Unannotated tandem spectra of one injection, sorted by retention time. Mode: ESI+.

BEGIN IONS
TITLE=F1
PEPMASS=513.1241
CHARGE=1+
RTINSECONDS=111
92.8867 4
189.0192 5
219.0179 7
231.0296 20
261.0285 12
279.0382 9
291.0466 5
321.0480 13
327.0525 5
333.0613 5
351.0725 5
393.0812 100
453.1015 5
513.1217 34
END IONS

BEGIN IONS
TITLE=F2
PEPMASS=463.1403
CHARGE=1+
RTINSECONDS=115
68.9448 4
92.1066 4
106.9686 4
243.0645 44
255.0286 6
262.9584 5
269.0437 5
282.1090 7
285.0766 5
287.0545 10
371.0767 8
399.0700 10
431.0967 100
445.1289 18
END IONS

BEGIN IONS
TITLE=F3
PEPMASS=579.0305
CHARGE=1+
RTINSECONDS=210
52.9958 6
82.9155 7
168.1627 6
331.9594 9
334.9448 10
334.9800 20
357.9403 100
367.9822 33
368.9901 34
375.9504 30
385.9942 9
393.9618 20
519.9915 8
538.0018 17
END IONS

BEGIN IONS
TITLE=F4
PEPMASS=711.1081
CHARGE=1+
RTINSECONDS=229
62.9874 6
79.9811 7
124.9390 6
219.0177 26
237.0280 19
261.0297 15
273.0288 17
297.0284 11
315.0388 8
327.1125 8
363.0590 23
377.0159 16
381.0723 16
665.1020 100
END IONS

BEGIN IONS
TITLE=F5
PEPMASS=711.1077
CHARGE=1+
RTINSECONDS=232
219.0176 28
237.0277 18
261.0292 15
273.0271 15
297.0282 20
334.8979 13
334.9306 15
334.9655 10
363.0604 25
377.0185 20
381.0711 28
419.0246 11
647.0880 10
665.1018 100
END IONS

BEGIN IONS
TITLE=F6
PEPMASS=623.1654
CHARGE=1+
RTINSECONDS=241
158.9959 23
177.0079 10
219.0170 10
237.0451 8
255.0533 9
261.0424 19
295.0490 7
319.0485 54
337.0593 50
379.0706 13
397.0960 51
415.1041 32
457.1194 9
577.1595 100
END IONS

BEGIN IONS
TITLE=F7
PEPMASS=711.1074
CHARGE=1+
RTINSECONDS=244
201.0072 7
219.0175 25
237.0277 15
261.0284 9
273.0282 12
291.0381 9
297.0284 11
363.0587 24
377.0162 14
381.0684 20
401.0172 6
419.0295 9
503.0509 5
665.1019 100
END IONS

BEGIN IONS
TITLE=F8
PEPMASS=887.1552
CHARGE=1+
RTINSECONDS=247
219.0169 9
237.0289 12
334.8860 14
334.9207 14
334.9614 7
363.0598 25
377.0184 8
381.0707 18
620.1176 8
626.3549 7
665.1016 100
684.3989 8
704.7114 7
746.0984 12
END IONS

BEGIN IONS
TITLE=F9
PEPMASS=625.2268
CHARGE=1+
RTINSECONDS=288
66.8950 4
67.9557 3
79.9259 3
205.0473 42
334.9310 15
334.9733 8
335.0014 5
359.8301 5
423.5211 5
427.6705 5
552.4993 5
625.2253 100
END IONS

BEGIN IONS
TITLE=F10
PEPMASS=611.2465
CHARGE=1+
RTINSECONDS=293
82.9030 4
91.9150 4
139.8295 3
210.8885 4
236.7470 5
303.0501 9
334.9215 10
334.9609 11
439.8686 4
611.2466 100
END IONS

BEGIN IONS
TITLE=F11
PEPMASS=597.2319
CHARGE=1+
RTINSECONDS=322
82.8720 6
82.9180 7
214.1682 7
334.9808 20
335.0209 9
400.1497 22
503.6621 7
552.1155 7
597.2269 100
END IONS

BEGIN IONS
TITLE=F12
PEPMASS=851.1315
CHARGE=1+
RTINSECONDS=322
299.0190 12
301.0349 17
302.0422 11
303.0496 90
313.0341 100
327.0146 12
345.0247 6
357.0236 6
371.0428 6
387.0356 8
388.0419 19
389.0494 35
611.0451 13
725.3551 6
END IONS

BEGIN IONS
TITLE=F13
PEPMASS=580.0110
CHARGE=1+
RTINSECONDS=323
163.0387 5
221.0139 3
239.0226 8
257.0329 15
275.0434 2
334.9676 3
335.0074 6
336.9901 2
403.0696 100
421.0807 50
421.1385 2
444.0960 5
483.0242 12
501.0366 6
END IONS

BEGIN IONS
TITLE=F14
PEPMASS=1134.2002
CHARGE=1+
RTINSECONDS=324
102.0608 1
183.0651 100
200.0914 12
224.2026 1
280.0484 15
297.0749 5
493.2057 1
498.2206 1
500.1428 1
541.3727 1
617.1548 1
747.5787 2
END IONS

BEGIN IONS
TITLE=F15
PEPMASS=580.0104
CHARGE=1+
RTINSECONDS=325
57.9498 1
163.0391 3
221.0134 3
239.0234 6
257.0324 12
275.0451 3
280.0513 1
403.0697 100
421.0801 54
444.0956 5
483.0253 14
501.0374 9
END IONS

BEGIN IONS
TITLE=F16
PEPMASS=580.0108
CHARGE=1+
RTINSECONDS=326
93.1221 1
163.0387 3
221.0153 4
239.0221 8
257.0327 16
285.7310 2
330.3564 1
403.0696 100
421.0801 55
441.0180 2
444.0957 5
479.3008 2
483.0272 15
501.0396 8
END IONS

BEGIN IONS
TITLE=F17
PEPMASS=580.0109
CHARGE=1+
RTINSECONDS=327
163.0387 5
199.2260 2
221.0131 3
239.0223 7
257.0332 16
275.0445 3
300.8496 2
403.0696 100
421.0802 59
443.1211 2
444.0968 4
483.0269 14
501.0372 8
524.0574 2
END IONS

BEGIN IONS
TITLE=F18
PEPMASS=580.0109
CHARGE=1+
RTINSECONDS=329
69.9314 2
163.0385 7
169.8717 2
221.0141 4
239.0224 8
257.0325 20
275.0439 4
373.3339 3
403.0699 100
421.0802 52
444.0946 5
483.0240 15
501.0359 8
END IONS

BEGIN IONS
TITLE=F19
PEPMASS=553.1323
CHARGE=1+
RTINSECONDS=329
68.9311 3
134.0044 4
136.1433 4
315.0838 7
334.9247 10
334.9893 7
400.1154 4
535.1185 31
553.1311 100
END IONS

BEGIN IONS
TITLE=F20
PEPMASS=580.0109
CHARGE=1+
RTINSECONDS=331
82.9037 7
138.1436 6
163.0395 15
257.0334 19
334.9543 7
334.9909 25
335.0283 6
335.0484 7
403.0701 100
421.0797 56
444.0950 7
483.0258 21
501.0381 9
510.1497 6
END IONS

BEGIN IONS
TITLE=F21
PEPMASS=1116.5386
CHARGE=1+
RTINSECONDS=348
163.0388 100
181.0488 13
191.1797 15
205.1948 10
325.0922 44
335.0553 32
455.3481 11
529.3657 18
547.3782 12
571.3782 30
589.3901 21
733.4280 12
746.0980 10
779.4294 12
END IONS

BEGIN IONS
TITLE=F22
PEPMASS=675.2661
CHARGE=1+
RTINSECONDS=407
87.0660 4
105.0800 4
279.8730 4
548.6183 5
644.2484 15
657.2535 11
675.2660 100
END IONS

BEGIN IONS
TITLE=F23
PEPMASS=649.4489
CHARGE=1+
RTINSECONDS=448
59.0499 3
131.1067 6
177.0882 94
193.1195 37
207.0987 52
223.1300 100
251.1242 3
253.1404 64
269.1720 7
283.1508 4
297.1667 2
299.1821 9
339.2145 2
369.2235 5
END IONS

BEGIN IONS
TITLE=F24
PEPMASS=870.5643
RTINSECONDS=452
459.2169 4
460.2255 3
492.2516 3
519.2389 14
520.2467 9
531.2387 13
533.2540 6
548.2774 7
560.2410 2
591.2597 12
592.2674 25
593.2766 3
838.5355 3
870.5640 100
END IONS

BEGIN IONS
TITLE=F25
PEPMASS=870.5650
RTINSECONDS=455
459.2173 3
460.2252 2
492.2521 3
519.2384 13
520.2461 9
531.2385 13
533.2542 5
548.2776 7
560.2390 2
591.2596 10
592.2672 24
593.2750 3
838.5369 3
870.5637 100
END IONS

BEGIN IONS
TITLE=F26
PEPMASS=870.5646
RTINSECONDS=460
459.2165 3
460.2253 3
492.2515 3
519.2385 12
520.2464 9
531.2386 13
533.2542 6
548.2778 6
560.2421 2
591.2595 11
592.2672 24
593.2750 4
838.5390 4
870.5638 100
END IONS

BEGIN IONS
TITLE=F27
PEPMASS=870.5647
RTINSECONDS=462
459.2179 4
460.2242 2
492.2514 3
519.2385 13
520.2462 9
531.2385 12
533.2537 5
548.2782 6
560.2415 2
591.2598 10
592.2670 24
593.2748 5
838.5388 3
870.5635 100
END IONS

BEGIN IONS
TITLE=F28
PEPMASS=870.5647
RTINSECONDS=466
459.2173 4
460.2255 2
492.2518 3
519.2385 13
520.2466 10
531.2386 13
533.2540 6
548.2778 6
560.2431 2
591.2598 11
592.2672 25
593.2751 4
838.5391 3
870.5638 100
END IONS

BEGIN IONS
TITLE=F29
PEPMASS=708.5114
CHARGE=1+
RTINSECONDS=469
57.0706 2
82.9233 1
144.0680 1
158.9770 1
163.0036 1
235.2282 1
439.2032 13
495.2655 93
551.3282 100
552.8661 1
607.3908 82
663.4531 55
663.5687 2
END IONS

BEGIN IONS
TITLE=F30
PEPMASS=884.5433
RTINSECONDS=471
474.2039 4
517.2227 3
533.2178 19
534.2249 9
545.2180 34
546.2220 3
547.2336 9
562.2567 7
574.2199 4
605.2390 39
606.2458 30
607.2549 5
852.5172 8
884.5430 100
END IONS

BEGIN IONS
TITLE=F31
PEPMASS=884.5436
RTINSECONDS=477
474.2040 4
506.2305 4
533.2175 18
534.2249 9
545.2180 36
546.2229 4
547.2336 11
562.2571 7
574.2195 5
605.2388 40
606.2455 30
607.2548 6
852.5178 7
884.5429 100
END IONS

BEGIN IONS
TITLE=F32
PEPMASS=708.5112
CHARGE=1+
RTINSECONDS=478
57.0706 2
311.3254 1
383.1367 2
439.2032 11
495.2653 91
551.3278 100
607.3905 94
609.3987 1
663.4529 61
END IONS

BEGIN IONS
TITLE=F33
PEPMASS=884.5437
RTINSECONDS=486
474.2036 3
517.2231 3
533.2180 18
534.2252 9
545.2181 36
546.2224 4
547.2333 13
562.2567 7
574.2195 5
605.2391 38
606.2458 31
607.2555 7
852.5170 7
884.5432 100
END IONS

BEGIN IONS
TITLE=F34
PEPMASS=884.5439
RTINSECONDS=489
473.1954 3
474.2039 4
533.2181 17
534.2250 9
545.2183 35
546.2217 3
547.2337 12
562.2573 7
574.2202 4
605.2392 35
606.2462 30
607.2544 7
852.5176 7
884.5433 100
END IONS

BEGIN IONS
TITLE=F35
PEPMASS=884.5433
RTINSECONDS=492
474.2040 3
506.2320 3
533.2177 17
534.2250 9
545.2179 31
546.2233 4
547.2337 13
562.2571 8
574.2197 5
605.2390 36
606.2458 30
607.2543 8
852.5173 8
884.5429 100
END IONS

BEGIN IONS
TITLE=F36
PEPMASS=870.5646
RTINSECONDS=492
459.2173 3
460.2256 2
492.2513 3
519.2386 12
520.2460 9
531.2388 12
533.2543 6
548.2778 6
560.2407 2
591.2600 10
592.2670 25
593.2757 4
838.5364 4
870.5638 100
END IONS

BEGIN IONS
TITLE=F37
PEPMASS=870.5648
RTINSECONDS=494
459.2166 3
460.2254 3
492.2527 3
519.2382 13
520.2465 9
531.2386 13
533.2540 7
548.2779 7
560.2394 2
591.2593 12
592.2670 26
593.2738 4
838.5359 4
870.5636 100
END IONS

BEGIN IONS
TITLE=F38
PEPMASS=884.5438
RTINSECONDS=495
474.2039 4
517.2229 5
533.2178 19
534.2249 11
545.2180 38
546.2217 4
547.2335 15
562.2560 8
574.2179 5
605.2390 42
606.2459 32
607.2547 8
852.5173 8
884.5427 100
END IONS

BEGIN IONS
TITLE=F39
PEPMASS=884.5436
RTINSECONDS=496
474.2029 3
530.2297 3
533.2181 18
534.2248 9
545.2179 36
546.2225 3
547.2336 13
562.2565 8
574.2205 5
605.2390 36
606.2459 30
607.2546 8
852.5179 8
884.5428 100
END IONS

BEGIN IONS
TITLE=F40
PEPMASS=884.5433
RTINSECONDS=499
473.1969 3
474.2035 3
533.2179 18
534.2252 9
545.2180 35
546.2226 3
547.2335 13
562.2563 7
574.2216 4
605.2391 36
606.2460 28
607.2543 7
852.5175 8
884.5430 100
END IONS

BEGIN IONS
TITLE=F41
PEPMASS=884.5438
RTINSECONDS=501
474.2040 3
530.2316 3
533.2175 17
534.2250 8
545.2180 32
546.2225 3
547.2333 12
562.2566 7
574.2206 4
605.2391 36
606.2457 27
607.2544 7
852.5175 8
884.5430 100
END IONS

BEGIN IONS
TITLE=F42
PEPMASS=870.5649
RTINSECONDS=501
459.2172 3
460.2248 3
492.2530 3
519.2386 13
520.2462 9
531.2388 13
533.2543 6
548.2777 7
560.2402 2
591.2595 11
592.2672 24
593.2751 5
838.5387 4
870.5640 100
END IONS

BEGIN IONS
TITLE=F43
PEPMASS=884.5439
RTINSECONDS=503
474.2039 4
517.2227 3
533.2178 19
534.2257 10
545.2182 35
546.2235 3
547.2335 11
562.2568 7
574.2196 4
605.2390 36
606.2461 28
607.2553 7
852.5174 8
884.5431 100
END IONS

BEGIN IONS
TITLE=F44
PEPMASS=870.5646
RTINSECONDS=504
459.2175 3
460.2246 3
492.2516 3
519.2385 14
520.2464 10
531.2385 13
533.2538 6
548.2774 6
560.2430 2
591.2601 11
592.2671 25
593.2751 4
838.5394 3
870.5638 100
END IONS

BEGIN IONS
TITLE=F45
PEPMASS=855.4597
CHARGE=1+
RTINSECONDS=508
264.9689 11
282.9792 41
300.9900 22
305.9951 5
313.2732 18
317.1786 14
335.2579 14
341.0215 7
577.2351 100
595.2450 19
599.2193 84
617.2295 10
618.2634 7
855.4589 100
END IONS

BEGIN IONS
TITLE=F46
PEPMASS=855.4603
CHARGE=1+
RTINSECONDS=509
282.9796 29
283.0186 17
300.9897 19
313.2729 11
317.1777 15
335.2585 18
341.0223 7
359.0300 6
577.2354 94
595.2495 14
599.2189 85
617.2288 6
747.3492 6
855.4608 100
END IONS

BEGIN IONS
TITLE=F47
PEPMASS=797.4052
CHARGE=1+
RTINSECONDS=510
82.9332 4
226.9405 13
244.9515 4
282.9661 23
311.2579 5
333.1508 100
335.1004 5
335.2573 7
389.1787 7
445.1438 4
463.1553 17
469.1429 40
543.1763 5
571.4692 11
END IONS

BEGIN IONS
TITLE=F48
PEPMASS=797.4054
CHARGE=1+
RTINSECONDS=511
226.9397 10
244.9504 6
282.9666 17
333.1508 100
377.0444 4
389.1738 8
445.1433 4
463.1544 17
469.1430 32
473.9538 4
519.1817 4
571.4708 11
720.6506 4
747.5845 9
END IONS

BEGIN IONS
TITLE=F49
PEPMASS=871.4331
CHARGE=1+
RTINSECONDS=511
262.9307 15
298.9516 21
313.2734 79
333.1506 100
335.2582 50
354.9774 22
372.9886 60
407.1875 21
533.2556 22
592.2690 14
593.2803 34
611.2172 47
615.1910 25
633.2023 28
END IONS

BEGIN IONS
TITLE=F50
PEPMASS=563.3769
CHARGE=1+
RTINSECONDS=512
109.1357 4
177.0882 96
193.1193 11
207.0989 100
223.1302 50
253.1404 71
283.1512 21
299.1812 7
309.6909 4
329.1917 20
335.0792 12
335.1173 6
369.2268 5
389.9802 5
END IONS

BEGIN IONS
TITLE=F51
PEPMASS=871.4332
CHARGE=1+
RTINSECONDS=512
198.9688 10
298.9510 23
313.2735 71
333.1507 100
335.2578 39
354.9779 29
372.9876 58
407.1863 15
533.2523 17
592.2686 10
593.2817 21
611.2190 43
615.1909 34
633.2026 27
END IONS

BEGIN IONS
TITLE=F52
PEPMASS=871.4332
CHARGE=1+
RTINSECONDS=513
262.9315 9
298.9509 18
313.2736 72
333.1508 100
335.2580 42
336.9673 11
354.9785 20
372.9889 51
407.1870 20
533.2563 11
593.2811 21
611.2154 54
615.1906 26
633.1995 32
END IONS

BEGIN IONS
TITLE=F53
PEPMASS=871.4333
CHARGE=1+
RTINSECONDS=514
198.9689 14
298.9521 22
313.2738 89
333.1512 100
335.2585 37
336.9673 16
354.9785 25
372.9886 54
407.1894 26
573.4857 11
593.2750 20
611.2159 48
615.1903 32
633.2006 27
END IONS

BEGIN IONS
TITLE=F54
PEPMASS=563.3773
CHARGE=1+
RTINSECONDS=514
128.1677 8
177.0883 87
193.1197 10
207.0988 100
223.1296 39
253.1405 85
256.7790 7
283.1503 21
329.1939 19
335.0704 24
335.1093 11
335.1310 10
335.2161 7
553.4726 8
END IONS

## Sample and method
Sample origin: Sanguisorba minor
Instrument: Orbitrap Fusion
Study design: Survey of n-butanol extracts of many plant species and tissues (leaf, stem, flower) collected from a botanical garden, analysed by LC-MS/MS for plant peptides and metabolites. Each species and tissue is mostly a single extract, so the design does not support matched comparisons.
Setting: botanical garden, adult live plants
Material: stem
Study: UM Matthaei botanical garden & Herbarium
